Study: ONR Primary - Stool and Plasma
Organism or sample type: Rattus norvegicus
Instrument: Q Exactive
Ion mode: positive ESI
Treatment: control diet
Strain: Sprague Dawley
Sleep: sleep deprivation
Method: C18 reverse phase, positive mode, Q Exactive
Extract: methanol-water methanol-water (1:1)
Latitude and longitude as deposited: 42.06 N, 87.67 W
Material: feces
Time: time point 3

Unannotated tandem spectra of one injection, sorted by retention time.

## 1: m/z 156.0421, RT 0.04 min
# m/z, Abund
156.042, 100
133.975, 4
132.976, 3
131.974, 43
130.063, 12
115.964, 9
114.967, 6
114.949, 2
113.964, 66
108.959, 6
90.948, 18
77.882, 2
74.938, 2
74.097, 17
73.938, 2
72.938, 51
69.087, 2
67.927, 2
55.935, 2

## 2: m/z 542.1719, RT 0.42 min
# m/z, Abund
394.854, 3
386.020, 3
345.045, 3
331.030, 3
291.089, 3
290.086, 50
275.074, 4
193.076, 3
174.039, 100
166.071, 3
159.027, 22
136.062, 6
70.884, 2

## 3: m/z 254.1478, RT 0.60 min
# m/z, Abund
254.147, 100
209.129, 7
196.097, 20
195.113, 19
154.095, 15
153.102, 13
152.971, 7
150.091, 9
123.091, 7
101.060, 11
84.081, 7
81.034, 7
70.066, 6
65.068, 6
61.978, 5

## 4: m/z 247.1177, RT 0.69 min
# m/z, Abund
247.117, 100
230.104, 32
126.055, 16
121.065, 14
116.071, 31
104.053, 29
84.082, 12

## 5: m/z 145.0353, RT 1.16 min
# m/z, Abund
145.035, 4
122.019, 100
120.981, 2
117.070, 3
102.971, 3
97.008, 10
84.960, 14

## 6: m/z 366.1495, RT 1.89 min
# m/z, Abund
366.149, 10
249.070, 100
140.068, 30
59.948, 6
51.944, 6

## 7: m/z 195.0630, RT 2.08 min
# m/z, Abund
195.063, 14
150.101, 5
136.047, 13
135.080, 5
135.044, 100
116.968, 7
107.050, 6
84.960, 4
60.039, 3
58.066, 36

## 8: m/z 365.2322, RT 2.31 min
# m/z, Abund
365.232, 100
335.057, 7
329.213, 10
311.200, 13
293.187, 7
265.197, 10
249.165, 7
245.791, 7
171.117, 8
159.117, 9
157.101, 9
145.054, 7
135.080, 6
123.080, 6
93.071, 7
86.096, 6
81.071, 7
71.908, 5

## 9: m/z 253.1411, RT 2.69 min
# m/z, Abund
253.141, 67
249.064, 42
236.036, 6
231.054, 100
213.043, 49
187.064, 5
175.027, 5
111.855, 5
81.070, 4
70.951, 5

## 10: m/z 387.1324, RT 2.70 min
# m/z, Abund
387.130, 32
360.405, 5
254.071, 8
249.064, 55
232.056, 7
231.054, 100
225.974, 6
213.042, 29
202.199, 5
187.064, 5
84.120, 5

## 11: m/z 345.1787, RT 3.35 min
# m/z, Abund
345.174, 71
327.229, 9
327.167, 100
281.184, 7
202.084, 8
190.084, 21
178.084, 7
124.961, 6
114.055, 6
113.123, 6
108.148, 7
67.997, 6

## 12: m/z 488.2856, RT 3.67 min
# m/z, Abund
488.288, 21
197.111, 4
196.108, 100
184.108, 8
180.101, 3
178.097, 25
110.071, 9

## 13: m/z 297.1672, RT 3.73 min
# m/z, Abund
297.166, 100
279.210, 7
279.157, 6
198.047, 4
195.118, 5
183.116, 4
159.117, 5
145.101, 7
143.085, 5
135.920, 4
107.086, 5
82.937, 4
81.070, 4
60.991, 4

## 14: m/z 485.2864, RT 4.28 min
# m/z, Abund
485.284, 100
467.275, 19
338.050, 6
300.902, 7
180.102, 14
68.906, 5
54.971, 6
50.949, 6

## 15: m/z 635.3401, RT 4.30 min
# m/z, Abund
579.251, 3
534.412, 3
340.200, 3
332.168, 7
331.162, 100
331.122, 5
327.168, 14
288.321, 3
206.079, 19
204.063, 13
202.084, 41
148.073, 15
140.068, 15
72.935, 2

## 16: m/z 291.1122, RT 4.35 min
# m/z, Abund
291.112, 80
289.097, 100

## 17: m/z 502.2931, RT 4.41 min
# m/z, Abund
502.295, 100
145.946, 3
140.068, 16
97.033, 3

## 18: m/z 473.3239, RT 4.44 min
# m/z, Abund
473.328, 100
133.101, 10
109.102, 6
107.086, 11
95.086, 6
85.066, 6
60.070, 4

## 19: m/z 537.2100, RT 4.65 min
# m/z, Abund
537.209, 100
524.275, 3
516.750, 3
457.249, 4
435.105, 4
417.262, 4
387.022, 3
273.004, 3
257.008, 3
164.070, 3
142.938, 18
125.936, 9
120.845, 3
101.010, 3
61.009, 3
52.945, 2

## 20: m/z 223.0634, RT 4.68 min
# m/z, Abund
223.063, 100
207.032, 9
199.997, 12
170.067, 10
162.091, 9
158.174, 6
95.086, 8
91.058, 8
63.923, 6

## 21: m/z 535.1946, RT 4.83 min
# m/z, Abund
535.194, 100
250.138, 8
153.076, 7
142.938, 10
141.930, 7
125.936, 8
108.074, 6
50.929, 5

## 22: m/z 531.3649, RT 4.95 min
# m/z, Abund
531.370, 100
249.161, 7
157.926, 6
121.081, 5
83.044, 5

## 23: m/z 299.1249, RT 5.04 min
# m/z, Abund
299.125, 100
281.225, 11
147.117, 5
133.065, 9
107.049, 8
85.065, 5
84.072, 5
81.070, 5

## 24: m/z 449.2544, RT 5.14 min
# m/z, Abund
449.251, 100
432.247, 4
431.241, 44
251.055, 3
210.133, 3
206.007, 2
188.155, 3
126.029, 3
109.101, 2
81.071, 3

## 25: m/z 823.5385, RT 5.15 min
# m/z, Abund
726.000, 8
601.845, 7
450.259, 10
449.257, 100
431.247, 39
321.258, 7
105.898, 5
81.070, 9
57.997, 5

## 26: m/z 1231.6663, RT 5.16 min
# m/z, Abund
635.311, 6
510.227, 11
456.216, 7
385.143, 9
372.159, 3
367.154, 43
361.143, 4
350.146, 7
349.143, 100
331.132, 7
242.070, 4
224.059, 11

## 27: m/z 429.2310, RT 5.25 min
# m/z, Abund
429.227, 100
411.328, 8
411.282, 11
392.887, 5
383.293, 6
285.186, 6
201.164, 6
179.071, 6
177.128, 5
161.133, 10
149.133, 6
147.117, 6
145.101, 9
133.101, 9
131.086, 5
121.101, 11
109.101, 9
107.086, 9
105.070, 5
95.086, 13
93.071, 7
81.071, 9

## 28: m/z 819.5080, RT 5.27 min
# m/z, Abund
448.245, 13
447.241, 100
430.233, 5
429.229, 22
363.359, 3
305.279, 5
205.021, 4
171.212, 3

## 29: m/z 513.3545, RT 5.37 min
# m/z, Abund
513.359, 100
467.266, 10
449.257, 8
431.246, 13
413.236, 7
361.234, 7
345.239, 7
171.025, 6
165.073, 5
129.920, 6
123.117, 7
104.088, 5

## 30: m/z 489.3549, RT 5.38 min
# m/z, Abund
489.358, 100
457.476, 5
124.969, 5
121.102, 4
114.024, 5
103.039, 5
95.086, 6
81.071, 5
75.027, 11
66.898, 4
54.946, 4

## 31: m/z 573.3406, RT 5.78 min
# m/z, Abund
573.338, 8
328.172, 3
327.167, 34
316.170, 5
315.167, 66
281.162, 5
203.087, 6
202.084, 100
184.073, 3
148.073, 22
146.057, 22

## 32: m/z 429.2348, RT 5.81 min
# m/z, Abund
429.233, 100
411.288, 17
275.164, 15
271.205, 14
257.153, 11
189.951, 13
161.133, 14
159.117, 18
151.076, 20
149.096, 22
121.101, 17
109.101, 23
95.086, 24
93.070, 13
90.032, 9
83.086, 11
81.070, 19
71.086, 10
69.071, 10
67.055, 14
61.082, 10
57.071, 10

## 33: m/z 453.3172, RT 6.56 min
# m/z, Abund
453.323, 100
159.118, 8
115.037, 23
97.032, 8
94.039, 7
77.092, 7

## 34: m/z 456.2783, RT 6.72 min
# m/z, Abund
452.275, 10
451.273, 46
433.262, 85
415.254, 9
204.819, 7
154.112, 6
80.948, 100

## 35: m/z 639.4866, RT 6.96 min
# m/z, Abund
639.489, 7
545.199, 5
486.480, 6
459.281, 5
417.071, 5
400.418, 5
380.247, 6
380.125, 5
375.243, 14
358.233, 6
357.231, 79
351.136, 5
340.226, 6
339.220, 100
321.209, 30
312.832, 5
306.755, 6
101.871, 4
65.014, 4
57.914, 4

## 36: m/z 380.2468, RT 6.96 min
# m/z, Abund
380.245, 6
375.241, 9
358.235, 6
357.231, 52
340.225, 6
339.220, 100
321.210, 32
198.809, 4
81.057, 3
80.948, 6

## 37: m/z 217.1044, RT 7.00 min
# m/z, Abund
217.104, 100
184.973, 5
153.937, 6
80.948, 16

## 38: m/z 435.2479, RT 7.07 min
# m/z, Abund
435.248, 100
425.150, 6
385.812, 7
299.196, 13
271.165, 8
217.042, 6

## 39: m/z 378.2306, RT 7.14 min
# m/z, Abund
378.233, 8
374.235, 3
373.226, 23
356.219, 10
355.216, 100
343.222, 3
338.207, 5
337.204, 38
103.074, 2
77.939, 2

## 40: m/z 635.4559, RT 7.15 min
# m/z, Abund
635.454, 12
545.215, 2
421.223, 2
378.231, 4
373.226, 15
356.219, 10
355.215, 100
337.204, 34
235.939, 3
235.772, 2
149.097, 3

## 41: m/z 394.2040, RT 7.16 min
# m/z, Abund
394.205, 7
372.191, 13
371.188, 100
370.191, 6
369.172, 6
368.425, 5
353.176, 21
351.162, 21
253.195, 5
187.010, 4
152.994, 4
112.875, 4
75.982, 4
54.940, 4

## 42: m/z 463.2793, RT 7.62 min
# m/z, Abund
463.279, 100
314.776, 7
299.197, 37
295.169, 7
223.262, 5

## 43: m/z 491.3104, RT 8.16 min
# m/z, Abund
491.311, 100
341.242, 22
336.864, 5
121.085, 6
120.119, 5
104.026, 5

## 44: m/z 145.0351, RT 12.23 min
# m/z, Abund
145.035, 5
122.019, 100
121.966, 11
120.981, 2
102.971, 4
97.008, 8
84.960, 13
62.930, 2

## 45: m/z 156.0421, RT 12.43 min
# m/z, Abund
156.042, 74
149.985, 3
133.974, 3
132.976, 6
132.959, 2
131.974, 61
130.063, 8
115.964, 7
114.967, 6
113.964, 100
108.959, 7
90.948, 31
74.938, 2
74.097, 12
73.938, 3
72.938, 71
